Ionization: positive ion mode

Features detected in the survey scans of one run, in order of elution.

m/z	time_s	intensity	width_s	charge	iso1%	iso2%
159.971	412	1.3e1	6	-	-	-
169.982	413	1.9e1	8	-	-	-
115.964	414	2.1e1	8	-	-	-
182.987	414	1.5e1	4	-	-	-
258.878	414	1.3e1	5	-	-	-
111.521	414	1.1e1	15	-	-	-
141.961	415	5.2e1	7	-	-	-
114.973	415	1.2e1	5	-	-	-
158.007	416	2.7e1	7	-	-	-
130.008	418	1.8e1	21	-	-	-
102.013	418	1.7e1	12	-	-	-
285.177	418	1.5e1	3	-	-	-
124.955	418	8.1e0	6	-	-	-
117.936	418	8.1e0	6	-	-	-
100.507	418	1.6e1	5	-	-	-
111.516	418	1.1e1	4	-	-	-
847.231	418	7.1e0	4	-	-	-
171.997	419	1.6e1	4	-	-	-
143.961	420	9.1e0	7	-	-	-
557.160	421	3.2e1	3	-	-	-
139.991	421	2.2e1	4	-	-	-
114.967	421	1.3e1	5	-	-	-
110.020	422	1.9e1	6	-	-	-
111.982	422	2.7e1	17	-	-	-
497.147	423	5.1e1	4	-	-	-
258.889	423	8.1e0	3	-	-	-
102.017	424	1.0e1	5	-	-	-
467.278	424	8.1e0	4	-	-	-
430.008	425	2.4e1	4	-	-	-
159.964	425	1.3e1	9	-	-	-
115.964	425	2.5e1	11	-	-	-
100.509	425	1.8e1	14	-	-	-
333.096	426	4.1e1	3	-	-	-
714.054	426	3.9e1	3	-	-	-
330.072	426	2.4e1	4	-	-	-
154.992	427	1.6e1	12	-	-	-
156.964	427	1.2e1	8	-	-	-
1548.408	428	8.7e0	4	-	-	-
126.956	429	7.1e0	9	-	-	-
360.272	430	5.7e1	4	-	-	-
374.287	430	5.6e1	4	-	-	-
159.118	430	4.3e1	4	-	-	-
301.069	430	3.4e1	4	-	-	-
1092.528	430	2.6e1	2	-	-	-
171.106	430	2.0e1	4	-	-	-
236.170	430	1.3e1	2	-	-	-
179.147	430	1.0e1	4	-	-	-
732.342	430	9.1e0	5	-	-	-
708.371	430	4.2e1	3	-	-	-
133.101	430	3.1e1	4	-	-	-
692.361	430	2.9e1	4	-	-	-
135.116	430	2.8e1	4	-	-	-
764.284	430	1.6e1	4	-	-	-
239.175	430	1.2e1	3	-	-	-
367.188	431	3.9e1	4	-	-	-
213.151	431	3.8e1	4	-	-	-
295.217	431	2.1e1	4	-	-	-
163.042	431	1.5e1	4	-	-	-
159.969	432	1.6e1	6	-	-	-
171.992	432	1.4e1	5	-	-	-
112.977	433	7.9e0	8	-	-	-
497.134	434	3.6e1	3	1	33	-
139.986	434	1.4e1	10	-	-	-
149.959	434	7.1e0	4	-	-	-
211.134	436	8.1e0	3	-	-	-
102.014	437	1.3e1	5	-	-	-
137.134	437	1.0e1	3	-	-	-
112.016	438	3.6e1	13	-	-	-
186.962	438	3.5e1	4	-	-	-
110.018	438	2.8e1	11	-	-	-
303.895	438	9.1e0	5	-	-	-
159.971	439	1.2e1	4	-	-	-
171.995	439	1.7e1	5	-	-	-
258.891	439	1.0e1	5	-	-	-
100.508	440	1.6e1	23	-	-	-
241.882	440	1.2e1	6	-	-	-
158.002	441	3.3e1	19	-	-	-
467.260	441	1.3e1	5	-	-	-
102.008	442	1.2e1	4	-	-	-
165.986	443	1.0e1	6	-	-	-
143.039	443	8.1e0	4	-	-	-
112.958	443	1.7e1	18	-	-	-
110.015	444	1.8e1	7	-	-	-
143.962	444	1.3e1	3	-	-	-
182.963	444	1.2e1	5	-	-	-
126.960	444	1.0e1	9	-	-	-
102.013	446	2.1e1	5	-	-	-
186.957	446	5.1e1	5	-	-	-
141.960	446	5.0e1	18	-	-	-
112.015	446	3.5e1	11	-	-	-
269.176	448	1.1e1	5	-	-	-
141.958	448	4.8e1	5	-	-	-
169.976	449	1.7e1	6	-	-	-
186.959	449	4.8e1	10	-	-	-
110.019	450	2.3e1	9	-	-	-
102.012	450	1.6e1	3	-	-	-
143.958	450	1.1e1	10	-	-	-
555.155	451	7.1e0	4	-	-	-
238.065	452	3.9e1	3	-	-	-
123.117	452	1.4e1	7	-	-	-
